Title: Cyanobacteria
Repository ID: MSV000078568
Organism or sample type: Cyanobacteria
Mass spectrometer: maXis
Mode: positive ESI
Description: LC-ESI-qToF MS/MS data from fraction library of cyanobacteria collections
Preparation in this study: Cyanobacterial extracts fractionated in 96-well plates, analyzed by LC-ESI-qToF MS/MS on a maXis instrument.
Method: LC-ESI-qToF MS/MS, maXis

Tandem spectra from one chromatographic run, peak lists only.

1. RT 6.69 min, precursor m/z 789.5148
msms <- data.frame(mass = c(226.948, 315.189, 497.308, 514.132, 563.463, 573.510, 725.104, 787.374, 787.494, 789.513),
  abundance = c(6, 6, 10, 5, 10, 5, 6, 6, 9, 100))

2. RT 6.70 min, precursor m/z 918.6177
msms <- data.frame(mass = c(159.966, 184.082, 226.948, 288.920, 308.900, 341.081, 431.053, 445.229, 664.385, 918.615),
  abundance = c(8, 10, 15, 9, 8, 8, 7, 8, 8, 100))

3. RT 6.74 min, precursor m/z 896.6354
msms <- data.frame(mass = c(264.265, 282.279, 300.290, 378.021, 554.514, 555.517, 572.525, 573.528, 574.527, 734.564),
  abundance = c(14, 45, 14, 11, 45, 14, 100, 45, 11, 15))

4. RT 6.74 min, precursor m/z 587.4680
msms <- data.frame(mass = c(213.159, 234.168, 248.130, 264.053, 313.270, 459.167, 585.400, 585.462, 585.508, 587.464),
  abundance = c(7, 6, 6, 6, 10, 6, 7, 7, 7, 100))

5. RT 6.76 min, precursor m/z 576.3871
msms <- data.frame(mass = c(144.063, 293.186, 307.705, 316.276, 351.985, 566.398, 573.399, 573.907, 574.394, 576.385),
  abundance = c(9, 9, 10, 11, 10, 15, 12, 15, 13, 100))

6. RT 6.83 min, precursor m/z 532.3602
msms <- data.frame(mass = c(137.134, 158.968, 183.114, 226.951, 254.144, 487.807, 521.401, 529.373, 530.373, 532.356),
  abundance = c(14, 11, 9, 14, 10, 11, 10, 16, 13, 100))

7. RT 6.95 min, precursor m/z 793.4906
msms <- data.frame(mass = c(184.074, 226.947, 491.263, 492.272, 543.292, 544.301, 789.516, 791.514, 791.589, 793.484),
  abundance = c(4, 4, 17, 4, 5, 3, 5, 5, 4, 100))

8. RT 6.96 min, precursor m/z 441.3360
msms <- data.frame(mass = c(93.066, 199.178, 209.015, 227.950, 306.878, 421.193, 427.046, 435.033, 439.144, 441.335),
  abundance = c(7, 7, 6, 8, 6, 6, 7, 7, 6, 100))

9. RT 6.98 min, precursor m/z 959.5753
msms <- data.frame(mass = c(226.952, 243.947, 522.580, 587.258, 705.337, 796.777, 956.565, 957.544, 957.611, 959.570),
  abundance = c(20, 7, 7, 8, 9, 11, 8, 9, 9, 100))

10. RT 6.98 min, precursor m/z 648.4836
msms <- data.frame(mass = c(199.037, 306.906, 355.249, 428.331, 447.901, 587.277, 630.472, 645.284, 645.400, 648.482),
  abundance = c(10, 9, 10, 10, 9, 11, 21, 13, 14, 100))

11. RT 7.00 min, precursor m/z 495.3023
msms <- data.frame(mass = c(145.101, 226.951, 285.241, 339.176, 359.161, 362.926, 447.694, 493.341, 493.551, 495.300),
  abundance = c(1, 5, 1, 1, 1, 3, 1, 1, 1, 100))

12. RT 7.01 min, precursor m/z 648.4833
msms <- data.frame(mass = c(153.059, 176.025, 253.894, 330.860, 363.250, 374.892, 395.246, 630.473, 645.289, 648.479),
  abundance = c(9, 8, 9, 8, 8, 8, 8, 9, 8, 100))

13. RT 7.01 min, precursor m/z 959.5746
msms <- data.frame(mass = c(226.948, 388.850, 413.265, 487.328, 495.335, 549.166, 657.336, 706.358, 957.536, 959.572),
  abundance = c(21, 8, 17, 11, 7, 8, 15, 8, 7, 100))

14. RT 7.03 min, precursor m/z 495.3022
msms <- data.frame(mass = c(158.960, 179.104, 226.950, 270.323, 294.938, 323.182, 362.924, 463.243, 493.425, 495.299),
  abundance = c(1, 1, 7, 1, 1, 1, 1, 1, 1, 100))

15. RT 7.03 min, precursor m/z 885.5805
msms <- data.frame(mass = c(226.941, 410.466, 413.265, 414.271, 495.298, 496.302, 497.300, 511.261, 536.324, 583.265),
  abundance = c(11, 11, 42, 18, 100, 44, 21, 7, 9, 9))

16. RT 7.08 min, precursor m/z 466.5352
msms <- data.frame(mass = c(158.968, 210.119, 226.947, 246.962, 312.978, 352.808, 433.354, 438.157, 449.353, 466.535),
  abundance = c(3, 3, 7, 3, 3, 3, 3, 3, 4, 100))

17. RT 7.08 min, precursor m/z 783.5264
msms <- data.frame(mass = c(301.089, 319.163, 356.139, 415.117, 497.308, 514.255, 569.334, 730.281, 781.501, 783.525),
  abundance = c(15, 8, 8, 8, 30, 10, 18, 8, 8, 100))

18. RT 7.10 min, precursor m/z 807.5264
msms <- data.frame(mass = c(184.073, 226.949, 430.897, 497.318, 569.327, 719.423, 789.513, 790.527, 805.515, 807.522),
  abundance = c(25, 13, 13, 21, 21, 13, 14, 14, 14, 100))

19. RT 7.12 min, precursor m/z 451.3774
msms <- data.frame(mass = c(139.069, 243.946, 371.156, 405.280, 413.275, 414.280, 448.384, 449.281, 449.343, 451.373),
  abundance = c(4, 4, 4, 4, 5, 4, 4, 5, 4, 100))

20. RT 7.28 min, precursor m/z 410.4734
msms <- data.frame(mass = c(109.102, 123.117, 189.007, 217.161, 242.928, 309.260, 334.297, 370.899, 395.365, 410.469),
  abundance = c(27, 8, 10, 10, 10, 9, 8, 13, 10, 100))

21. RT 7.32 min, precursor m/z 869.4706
msms <- data.frame(mass = c(226.949, 387.028, 459.054, 498.905, 539.325, 583.254, 767.363, 768.365, 867.557, 869.465),
  abundance = c(17, 14, 9, 9, 9, 13, 23, 10, 10, 100))

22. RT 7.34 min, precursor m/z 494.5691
msms <- data.frame(mass = c(184.987, 209.083, 226.951, 271.317, 364.152, 374.822, 453.375, 471.811, 492.549, 494.562),
  abundance = c(3, 3, 10, 3, 3, 3, 3, 3, 5, 100))

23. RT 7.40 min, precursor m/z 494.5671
msms <- data.frame(mass = c(226.953, 268.307, 359.164, 373.879, 413.374, 455.346, 456.356, 469.795, 492.550, 494.566),
  abundance = c(14, 6, 6, 6, 7, 26, 6, 7, 12, 100))

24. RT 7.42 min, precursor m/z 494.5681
msms <- data.frame(mass = c(158.964, 158.986, 226.952, 296.296, 362.939, 455.355, 476.823, 489.805, 491.419, 494.565),
  abundance = c(10, 6, 25, 7, 6, 7, 6, 8, 6, 100))

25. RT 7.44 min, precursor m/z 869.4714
msms <- data.frame(mass = c(226.951, 362.927, 430.918, 583.255, 767.358, 768.364, 769.373, 866.621, 867.528, 869.467),
  abundance = c(16, 8, 8, 12, 38, 21, 13, 7, 7, 100))

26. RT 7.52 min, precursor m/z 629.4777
msms <- data.frame(mass = c(220.940, 226.952, 228.952, 362.926, 367.113, 393.318, 419.283, 505.261, 558.487, 629.475),
  abundance = c(13, 16, 14, 19, 19, 15, 12, 17, 15, 100))

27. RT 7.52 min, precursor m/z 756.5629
msms <- data.frame(mass = c(157.122, 226.951, 401.814, 438.796, 497.335, 594.502, 597.824, 665.016, 712.385, 756.560),
  abundance = c(6, 9, 6, 8, 8, 10, 7, 7, 8, 100))

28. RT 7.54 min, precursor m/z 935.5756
msms <- data.frame(mass = c(226.954, 362.927, 659.365, 660.370, 660.806, 679.331, 770.845, 774.509, 784.811, 935.570),
  abundance = c(5, 4, 13, 3, 2, 5, 3, 3, 2, 100))

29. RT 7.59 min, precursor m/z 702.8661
msms <- data.frame(mass = c(158.964, 164.921, 226.949, 294.934, 362.925, 430.911, 431.919, 498.908, 566.896, 633.377),
  abundance = c(27, 8, 38, 8, 22, 100, 10, 18, 11, 10))

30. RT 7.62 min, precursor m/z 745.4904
msms <- data.frame(mass = c(260.935, 491.267, 492.269, 495.295, 497.264, 678.597, 679.613, 743.480, 743.525, 745.490),
  abundance = c(11, 25, 16, 18, 11, 19, 17, 18, 13, 100))

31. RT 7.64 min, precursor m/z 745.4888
msms <- data.frame(mass = c(226.956, 307.230, 491.263, 492.268, 566.886, 659.496, 675.370, 677.448, 678.600, 745.485),
  abundance = c(12, 6, 7, 9, 8, 6, 6, 7, 14, 100))

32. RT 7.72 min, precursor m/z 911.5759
msms <- data.frame(mass = c(164.923, 226.950, 253.881, 347.094, 422.227, 491.277, 657.347, 658.358, 876.993, 911.578),
  abundance = c(12, 11, 8, 10, 8, 9, 16, 11, 12, 100))

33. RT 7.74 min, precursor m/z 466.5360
msms <- data.frame(mass = c(107.966, 160.112, 203.075, 226.972, 227.013, 396.989, 463.346, 464.311, 464.419, 466.532),
  abundance = c(8, 7, 9, 7, 7, 7, 9, 8, 9, 100))

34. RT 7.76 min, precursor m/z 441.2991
msms <- data.frame(mass = c(172.120, 242.279, 265.024, 309.267, 382.160, 438.500, 439.278, 439.337, 439.506, 441.297),
  abundance = c(5, 5, 6, 6, 5, 70, 7, 12, 42, 100))

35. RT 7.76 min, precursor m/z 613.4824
msms <- data.frame(mass = c(179.144, 216.923, 355.188, 388.858, 430.932, 510.343, 571.419, 583.438, 611.482, 613.476),
  abundance = c(11, 12, 11, 12, 11, 13, 13, 12, 15, 100))

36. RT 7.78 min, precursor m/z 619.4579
msms <- data.frame(mass = c(211.057, 335.183, 392.251, 393.261, 405.258, 516.381, 539.439, 601.439, 617.437, 619.453),
  abundance = c(7, 5, 7, 5, 6, 5, 5, 6, 14, 100))

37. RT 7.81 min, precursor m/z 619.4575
msms <- data.frame(mass = c(211.057, 392.253, 405.261, 476.350, 539.441, 601.440, 617.436, 617.449, 617.465, 619.453),
  abundance = c(6, 5, 7, 7, 5, 6, 7, 7, 7, 100))

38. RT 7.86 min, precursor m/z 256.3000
msms <- data.frame(mass = c(122.058, 137.097, 159.116, 225.135, 233.057, 235.030, 241.148, 254.107, 256.300),
  abundance = c(5, 5, 6, 4, 4, 5, 4, 4, 100))

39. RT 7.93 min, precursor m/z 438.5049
msms <- data.frame(mass = c(214.248, 243.280, 245.805, 371.156, 372.153, 407.225, 438.502),
  abundance = c(4, 5, 4, 6, 4, 4, 100))

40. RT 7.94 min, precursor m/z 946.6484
msms <- data.frame(mass = c(164.920, 226.950, 294.881, 347.180, 363.086, 400.323, 485.355, 548.302, 901.335, 946.644),
  abundance = c(26, 15, 13, 10, 11, 10, 11, 12, 10, 100))

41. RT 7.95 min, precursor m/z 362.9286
msms <- data.frame(mass = c(158.964, 162.014, 209.159, 226.951, 250.896, 267.004, 305.119, 339.734, 360.259, 361.243),
  abundance = c(66, 6, 6, 100, 6, 7, 6, 6, 6, 23))

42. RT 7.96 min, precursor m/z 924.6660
msms <- data.frame(mass = c(226.952, 282.277, 300.292, 362.924, 582.546, 583.541, 600.557, 601.558, 922.011, 923.017),
  abundance = c(18, 15, 12, 14, 32, 14, 56, 18, 100, 24))

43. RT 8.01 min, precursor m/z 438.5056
msms <- data.frame(mass = c(168.089, 186.224, 215.107, 226.954, 235.116, 277.254, 321.882, 326.882, 372.169, 438.504),
  abundance = c(3, 3, 2, 2, 3, 3, 3, 3, 4, 100))

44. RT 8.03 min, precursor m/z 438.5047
msms <- data.frame(mass = c(139.142, 179.102, 186.222, 204.815, 252.881, 320.869, 384.460, 390.226, 403.260, 438.503),
  abundance = c(1, 1, 1, 1, 1, 1, 1, 1, 1, 100))

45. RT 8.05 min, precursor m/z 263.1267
msms <- data.frame(mass = c(180.947, 242.865, 261.020, 261.127, 263.125),
  abundance = c(7, 9, 5, 33, 100))

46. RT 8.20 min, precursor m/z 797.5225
msms <- data.frame(mass = c(158.962, 232.909, 368.877, 430.911, 495.301, 543.284, 554.395, 592.809, 795.523, 797.514),
  abundance = c(17, 18, 29, 16, 19, 16, 16, 20, 18, 100))

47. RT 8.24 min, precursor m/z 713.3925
msms <- data.frame(mass = c(178.014, 226.954, 468.308, 522.585, 584.318, 610.444, 694.467, 710.567, 710.649, 713.389),
  abundance = c(13, 19, 11, 13, 11, 11, 17, 17, 11, 100))

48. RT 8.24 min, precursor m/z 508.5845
msms <- data.frame(mass = c(226.253, 226.951, 301.172, 306.898, 334.810, 443.802, 469.359, 471.111, 489.445, 508.583),
  abundance = c(9, 10, 9, 9, 10, 9, 13, 14, 9, 100))

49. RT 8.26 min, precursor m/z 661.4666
msms <- data.frame(mass = c(185.890, 197.924, 230.926, 232.908, 320.961, 330.255, 349.188, 362.946, 456.836, 661.462),
  abundance = c(9, 10, 15, 23, 10, 13, 11, 10, 18, 100))

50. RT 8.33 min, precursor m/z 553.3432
msms <- data.frame(mass = c(230.176, 309.120, 385.150, 441.220, 442.212, 497.278, 498.282, 499.280, 515.283, 539.319),
  abundance = c(6, 6, 9, 7, 8, 100, 46, 11, 6, 5))

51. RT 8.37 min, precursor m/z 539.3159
msms <- data.frame(mass = c(133.101, 142.938, 241.184, 438.495, 439.515, 444.430, 536.402, 536.611, 537.302, 537.593),
  abundance = c(8, 100, 8, 10, 8, 8, 10, 37, 19, 8))

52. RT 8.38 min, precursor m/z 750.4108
msms <- data.frame(mass = c(303.127, 362.946, 639.077, 709.379, 710.379, 711.381, 712.383, 713.385, 747.505, 750.400),
  abundance = c(12, 9, 9, 100, 44, 41, 28, 16, 15, 12))

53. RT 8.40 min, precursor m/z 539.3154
msms <- data.frame(mass = c(142.937, 200.948, 226.955, 334.307, 404.913, 522.473, 536.607, 537.316, 537.613, 539.310),
  abundance = c(100, 7, 5, 4, 7, 5, 13, 6, 7, 17))

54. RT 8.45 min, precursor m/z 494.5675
msms <- data.frame(mass = c(222.974, 226.949, 240.276, 243.283, 270.312, 362.922, 364.813, 471.798, 492.546, 494.563),
  abundance = c(3, 14, 3, 3, 3, 6, 3, 3, 4, 100))

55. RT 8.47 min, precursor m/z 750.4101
msms <- data.frame(mass = c(226.993, 693.483, 696.479, 709.515, 710.519, 711.516, 712.518, 713.512, 747.642, 748.643),
  abundance = c(4, 6, 4, 100, 54, 51, 24, 5, 16, 13))

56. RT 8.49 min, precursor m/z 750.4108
msms <- data.frame(mass = c(693.482, 709.516, 710.519, 711.515, 712.517, 713.523, 747.646, 748.647),
  abundance = c(3, 100, 63, 57, 28, 5, 8, 6))

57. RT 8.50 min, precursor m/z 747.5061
msms <- data.frame(mass = c(693.484, 709.516, 710.518, 711.516, 745.659),
  abundance = c(5, 100, 37, 21, 3))

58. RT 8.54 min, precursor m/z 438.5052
msms <- data.frame(mass = c(81.993, 141.107, 186.219, 214.244, 243.956, 320.873, 322.876, 354.983, 436.501, 438.502),
  abundance = c(3, 3, 4, 3, 3, 3, 3, 3, 3, 100))

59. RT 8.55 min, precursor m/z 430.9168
msms <- data.frame(mass = c(153.052, 158.964, 165.092, 167.028, 226.952, 227.959, 318.869, 428.739, 429.311, 429.368),
  abundance = c(13, 17, 11, 9, 100, 20, 10, 9, 11, 23))

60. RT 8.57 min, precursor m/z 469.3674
msms <- data.frame(mass = c(226.945, 242.289, 285.037, 327.037, 331.186, 336.952, 466.372, 466.534, 467.377, 469.365),
  abundance = c(4, 6, 6, 4, 5, 5, 4, 9, 13, 100))

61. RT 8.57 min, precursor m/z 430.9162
msms <- data.frame(mass = c(135.119, 158.963, 159.123, 161.103, 163.108, 164.121, 165.092, 191.111, 226.952, 429.372),
  abundance = c(15, 33, 11, 11, 21, 17, 37, 12, 100, 96))

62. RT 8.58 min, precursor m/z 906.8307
msms <- data.frame(mass = c(158.962, 226.951, 362.927, 498.905, 566.888, 634.877, 702.868, 770.843, 903.658, 904.669),
  abundance = c(21, 100, 20, 17, 18, 18, 14, 21, 16, 15))

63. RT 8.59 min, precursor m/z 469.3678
msms <- data.frame(mass = c(111.120, 175.041, 231.216, 244.285, 268.956, 466.535, 467.169, 467.369, 467.531, 469.363),
  abundance = c(6, 5, 6, 6, 5, 11, 5, 7, 15, 100))

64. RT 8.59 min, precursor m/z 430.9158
msms <- data.frame(mass = c(158.967, 165.090, 166.094, 177.085, 177.136, 184.889, 191.107, 205.118, 226.950, 429.370),
  abundance = c(15, 30, 9, 9, 7, 7, 8, 10, 100, 41))

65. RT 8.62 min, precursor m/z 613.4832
msms <- data.frame(mass = c(95.084, 144.943, 212.979, 356.075, 527.386, 547.480, 569.434, 600.323, 611.435, 613.480),
  abundance = c(9, 8, 10, 10, 11, 10, 9, 9, 14, 100))

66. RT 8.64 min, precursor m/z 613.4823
msms <- data.frame(mass = c(291.223, 313.276, 547.476, 553.455, 589.735, 593.676, 610.518, 611.007, 611.472, 613.483),
  abundance = c(9, 12, 13, 11, 9, 10, 9, 9, 12, 100))

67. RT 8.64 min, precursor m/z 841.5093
msms <- data.frame(mass = c(226.952, 430.914, 497.311, 498.310, 702.872, 773.520, 774.520, 775.525, 776.522, 795.494),
  abundance = c(31, 12, 12, 12, 11, 100, 50, 12, 9, 12))

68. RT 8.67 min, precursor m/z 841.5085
msms <- data.frame(mass = c(226.951, 264.270, 430.910, 497.303, 517.279, 566.888, 702.857, 773.515, 774.521, 775.522),
  abundance = c(64, 12, 30, 18, 17, 11, 30, 100, 48, 22))

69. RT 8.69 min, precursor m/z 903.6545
msms <- data.frame(mass = c(226.950, 362.924, 491.328, 561.341, 634.874, 699.450, 702.862, 836.454, 901.633, 903.651),
  abundance = c(100, 25, 18, 19, 18, 19, 24, 16, 42, 43))

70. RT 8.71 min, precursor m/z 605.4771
msms <- data.frame(mass = c(164.921, 164.956, 177.101, 226.949, 322.185, 329.258, 438.865, 488.801, 603.452, 605.473),
  abundance = c(18, 6, 6, 7, 6, 7, 8, 7, 23, 100))

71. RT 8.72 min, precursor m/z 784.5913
msms <- data.frame(mass = c(142.937, 226.947, 243.965, 244.183, 350.344, 555.218, 725.457, 755.504, 781.508, 784.590),
  abundance = c(8, 13, 9, 9, 8, 12, 9, 8, 8, 100))

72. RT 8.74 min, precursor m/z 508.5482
msms <- data.frame(mass = c(117.065, 242.252, 256.263, 284.293, 319.807, 405.168, 408.790, 469.383, 505.544, 508.543),
  abundance = c(5, 6, 9, 13, 6, 6, 6, 6, 5, 100))

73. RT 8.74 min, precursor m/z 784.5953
msms <- data.frame(mass = c(122.093, 158.963, 226.947, 264.062, 362.930, 430.913, 555.233, 650.434, 764.435, 784.594),
  abundance = c(12, 26, 24, 14, 17, 13, 14, 13, 13, 100))

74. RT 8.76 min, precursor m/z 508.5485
msms <- data.frame(mass = c(156.135, 256.262, 257.270, 266.731, 284.300, 354.282, 398.764, 414.772, 488.124, 508.546),
  abundance = c(5, 6, 4, 5, 8, 5, 5, 5, 5, 100))

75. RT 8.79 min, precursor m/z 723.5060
msms <- data.frame(mass = c(158.964, 226.952, 469.272, 470.271, 496.292, 561.434, 685.432, 721.471, 721.577, 723.500),
  abundance = c(9, 12, 25, 9, 8, 6, 8, 11, 7, 100))

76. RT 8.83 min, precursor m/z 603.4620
msms <- data.frame(mass = c(158.963, 338.917, 362.929, 498.889, 507.494, 565.120, 570.841, 601.440, 601.479, 603.461),
  abundance = c(3, 2, 2, 2, 1, 2, 1, 5, 3, 100))

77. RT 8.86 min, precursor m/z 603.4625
msms <- data.frame(mass = c(164.925, 226.951, 313.265, 351.190, 532.466, 569.366, 601.443, 601.511, 601.560, 603.458),
  abundance = c(2, 1, 1, 2, 1, 2, 2, 2, 1, 100))

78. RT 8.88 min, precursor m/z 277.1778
msms <- data.frame(mass = c(196.791, 230.131, 236.055, 237.152, 238.902, 254.066, 265.179, 275.094, 275.169, 277.176),
  abundance = c(5, 5, 6, 5, 5, 8, 7, 8, 18, 100))

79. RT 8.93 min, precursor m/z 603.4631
msms <- data.frame(mass = c(226.952, 291.193, 292.197, 313.268, 347.218, 399.226, 430.910, 601.385, 601.478, 603.459),
  abundance = c(4, 3, 2, 1, 2, 1, 1, 3, 5, 100))

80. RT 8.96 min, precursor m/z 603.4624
msms <- data.frame(mass = c(226.953, 291.194, 292.192, 293.203, 313.278, 345.267, 347.220, 351.206, 601.481, 603.458),
  abundance = c(4, 18, 4, 4, 4, 4, 8, 4, 8, 100))

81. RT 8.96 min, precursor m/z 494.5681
msms <- data.frame(mass = c(131.018, 226.952, 242.283, 294.940, 358.159, 361.311, 362.925, 424.262, 492.555, 494.567),
  abundance = c(2, 6, 4, 3, 3, 2, 3, 2, 4, 100))

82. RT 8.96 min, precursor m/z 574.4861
msms <- data.frame(mass = c(157.015, 227.128, 349.235, 369.169, 371.164, 442.304, 507.149, 530.517, 566.882, 574.482),
  abundance = c(15, 12, 10, 11, 11, 11, 15, 20, 11, 100))

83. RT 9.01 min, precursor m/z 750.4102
msms <- data.frame(mass = c(226.950, 430.915, 446.895, 514.860, 693.354, 709.381, 710.385, 711.382, 712.382, 750.414),
  abundance = c(8, 8, 6, 7, 7, 100, 72, 68, 30, 7))

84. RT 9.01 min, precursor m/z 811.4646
msms <- data.frame(mass = c(298.932, 301.214, 368.875, 555.224, 556.220, 584.252, 587.472, 589.494, 790.486, 811.464),
  abundance = c(8, 9, 9, 13, 13, 9, 10, 11, 8, 100))

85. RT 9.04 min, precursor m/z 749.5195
msms <- data.frame(mass = c(104.107, 226.952, 493.274, 709.381, 710.390, 711.378, 712.379, 713.380, 747.852, 749.517),
  abundance = c(6, 7, 7, 100, 50, 43, 28, 6, 6, 26))

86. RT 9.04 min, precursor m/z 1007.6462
msms <- data.frame(mass = c(158.963, 226.952, 362.934, 537.252, 735.545, 815.550, 817.558, 837.459, 886.558, 1007.651),
  abundance = c(25, 25, 32, 44, 28, 25, 29, 25, 48, 100))

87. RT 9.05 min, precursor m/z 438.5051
msms <- data.frame(mass = c(185.893, 220.134, 254.882, 301.180, 322.876, 386.000, 402.274, 408.441, 436.301, 438.505),
  abundance = c(2, 2, 3, 3, 2, 3, 3, 2, 3, 100))

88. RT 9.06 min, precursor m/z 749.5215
msms <- data.frame(mass = c(226.951, 495.291, 497.313, 709.382, 710.385, 711.381, 712.389, 745.537, 747.857, 749.516),
  abundance = c(18, 18, 17, 100, 82, 62, 49, 14, 16, 73))

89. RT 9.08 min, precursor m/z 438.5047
msms <- data.frame(mass = c(158.961, 235.128, 242.283, 260.042, 305.172, 317.924, 371.164, 405.089, 436.804, 438.504),
  abundance = c(2, 2, 4, 2, 2, 2, 2, 2, 2, 100))

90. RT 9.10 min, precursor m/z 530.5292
msms <- data.frame(mass = c(147.079, 158.966, 226.951, 347.271, 362.927, 430.908, 497.345, 510.484, 528.556, 530.528),
  abundance = c(5, 6, 28, 6, 11, 6, 5, 5, 13, 100))

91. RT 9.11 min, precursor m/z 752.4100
msms <- data.frame(mass = c(158.963, 226.952, 294.937, 493.279, 709.383, 710.383, 711.379, 712.383, 713.397, 750.534),
  abundance = c(13, 19, 12, 13, 100, 63, 86, 37, 27, 13))

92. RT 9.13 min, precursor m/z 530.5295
msms <- data.frame(mass = c(142.942, 158.966, 195.140, 226.954, 241.723, 297.231, 430.932, 471.951, 528.549, 530.526),
  abundance = c(10, 17, 10, 34, 8, 8, 12, 11, 13, 100))

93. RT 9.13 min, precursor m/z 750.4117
msms <- data.frame(mass = c(242.904, 362.928, 693.352, 709.381, 710.382, 711.377, 712.386, 713.385, 747.849, 748.565),
  abundance = c(7, 14, 19, 100, 50, 49, 17, 7, 17, 8))

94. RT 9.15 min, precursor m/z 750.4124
msms <- data.frame(mass = c(362.976, 493.264, 637.307, 709.377, 710.380, 711.379, 712.378, 746.890, 747.539, 748.652),
  abundance = c(9, 10, 9, 100, 51, 43, 17, 9, 10, 10))

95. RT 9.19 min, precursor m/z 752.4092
msms <- data.frame(mass = c(362.934, 596.338, 613.382, 693.345, 709.378, 710.381, 711.379, 712.382, 732.920, 749.508),
  abundance = c(14, 12, 16, 15, 100, 66, 86, 22, 13, 33))

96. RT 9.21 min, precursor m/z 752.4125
msms <- data.frame(mass = c(226.950, 613.383, 620.183, 709.377, 710.377, 711.377, 712.380, 713.379, 749.505, 750.516),
  abundance = c(9, 11, 9, 100, 47, 79, 14, 17, 24, 25))

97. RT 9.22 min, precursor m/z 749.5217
msms <- data.frame(mass = c(226.949, 613.361, 699.499, 709.374, 709.487, 710.378, 711.379, 712.379, 747.858, 749.515),
  abundance = c(20, 15, 13, 100, 16, 64, 52, 33, 17, 28))

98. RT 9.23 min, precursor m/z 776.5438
msms <- data.frame(mass = c(226.950, 325.216, 421.964, 498.327, 498.906, 643.414, 721.574, 773.537, 774.578, 776.535),
  abundance = c(34, 31, 17, 22, 20, 21, 16, 24, 19, 100))

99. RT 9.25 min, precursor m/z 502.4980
msms <- data.frame(mass = c(104.014, 158.965, 184.888, 185.890, 226.949, 227.953, 437.251, 474.228, 500.514, 502.498),
  abundance = c(7, 8, 13, 7, 30, 7, 7, 7, 8, 100))

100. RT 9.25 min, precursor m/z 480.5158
msms <- data.frame(mass = c(130.122, 226.952, 228.231, 256.264, 257.260, 284.292, 340.358, 441.293, 478.418, 480.516),
  abundance = c(5, 6, 10, 17, 5, 7, 5, 9, 5, 100))

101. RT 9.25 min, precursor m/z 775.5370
msms <- data.frame(mass = c(226.951, 267.190, 497.310, 519.293, 642.414, 643.400, 721.536, 728.415, 773.553, 775.532),
  abundance = c(6, 7, 15, 13, 7, 8, 13, 6, 7, 100))

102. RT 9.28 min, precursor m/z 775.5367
msms <- data.frame(mass = c(186.121, 226.951, 267.177, 286.860, 305.874, 383.274, 497.307, 643.402, 772.530, 775.531),
  abundance = c(9, 12, 16, 9, 10, 10, 25, 11, 11, 100))

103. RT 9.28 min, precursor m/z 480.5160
msms <- data.frame(mass = c(228.232, 256.264, 257.267, 312.337, 316.665, 439.133, 441.165, 441.303, 478.323, 480.514),
  abundance = c(7, 13, 4, 3, 4, 4, 4, 6, 5, 100))

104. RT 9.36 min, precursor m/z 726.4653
msms <- data.frame(mass = c(685.437, 686.440, 687.443),
  abundance = c(100, 45, 12))

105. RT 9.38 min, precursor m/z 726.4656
msms <- data.frame(mass = c(685.436, 686.439, 687.443),
  abundance = c(100, 48, 10))

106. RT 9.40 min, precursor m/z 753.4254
msms <- data.frame(mass = c(158.960, 226.951, 685.437, 686.434, 687.440, 709.376, 710.380, 711.380, 712.378, 753.425),
  abundance = c(12, 24, 100, 43, 20, 58, 39, 23, 13, 11))

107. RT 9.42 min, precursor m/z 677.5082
msms <- data.frame(mass = c(435.406, 439.309, 495.383, 496.382, 551.461, 590.618, 607.527, 663.612, 664.616, 675.613),
  abundance = c(21, 26, 100, 23, 39, 23, 17, 95, 33, 15))

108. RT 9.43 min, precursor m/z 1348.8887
msms <- data.frame(mass = c(227.006, 363.002, 567.023, 678.631, 681.613, 685.594, 686.598, 687.606, 726.631, 1067.913),
  abundance = c(8, 7, 8, 4, 4, 100, 27, 9, 7, 4))

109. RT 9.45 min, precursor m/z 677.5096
msms <- data.frame(mass = c(383.330, 439.413, 495.503, 496.503, 551.589, 552.590, 607.693, 659.830, 663.769, 664.773),
  abundance = c(13, 37, 38, 12, 37, 17, 17, 10, 100, 26))

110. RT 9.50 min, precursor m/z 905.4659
msms <- data.frame(mass = c(158.964, 226.950, 362.926, 498.898, 634.875, 702.864, 837.477, 838.471, 839.482, 905.458),
  abundance = c(28, 100, 21, 22, 39, 27, 39, 24, 30, 46))

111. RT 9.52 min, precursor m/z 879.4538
msms <- data.frame(mass = c(150.924, 226.953, 555.213, 558.486, 570.226, 811.463, 812.466, 813.450, 877.697, 879.450),
  abundance = c(11, 28, 14, 11, 14, 100, 33, 15, 17, 33))

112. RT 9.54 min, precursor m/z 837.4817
msms <- data.frame(mass = c(158.964, 226.953, 430.913, 566.890, 567.896, 581.242, 583.251, 584.262, 702.859, 837.479),
  abundance = c(7, 22, 8, 9, 6, 7, 21, 10, 15, 100))

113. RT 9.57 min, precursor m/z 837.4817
msms <- data.frame(mass = c(159.002, 227.005, 363.010, 431.015, 563.654, 567.020, 581.377, 583.389, 635.018, 703.026),
  abundance = c(28, 100, 38, 32, 17, 45, 43, 82, 28, 31))

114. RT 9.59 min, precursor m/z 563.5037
msms <- data.frame(mass = c(159.040, 227.057, 295.077, 363.098, 431.116, 559.785, 560.644, 560.784, 561.747, 561.785),
  abundance = c(23, 94, 27, 100, 58, 11, 11, 92, 20, 17))

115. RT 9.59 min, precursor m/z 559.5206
msms <- data.frame(mass = c(144.162, 227.058, 241.023, 285.319, 353.067, 492.211, 542.796, 545.754, 556.752, 557.109),
  abundance = c(54, 54, 72, 50, 100, 53, 88, 74, 56, 51))

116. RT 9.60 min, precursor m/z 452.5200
msms <- data.frame(mass = c(159.041, 219.957, 237.031, 249.264, 314.339, 449.504),
  abundance = c(97, 61, 80, 63, 100, 66))

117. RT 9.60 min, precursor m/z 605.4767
msms <- data.frame(mass = c(227.060, 370.419, 440.366, 477.405, 537.794, 541.160, 585.818, 590.753, 602.671, 603.684),
  abundance = c(36, 18, 18, 22, 22, 19, 19, 19, 30, 100))

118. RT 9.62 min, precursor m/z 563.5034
msms <- data.frame(mass = c(159.039, 227.060, 295.078, 363.097, 431.118, 499.129, 559.779, 560.786, 561.735, 561.781),
  abundance = c(25, 100, 38, 80, 78, 16, 13, 44, 19, 21))
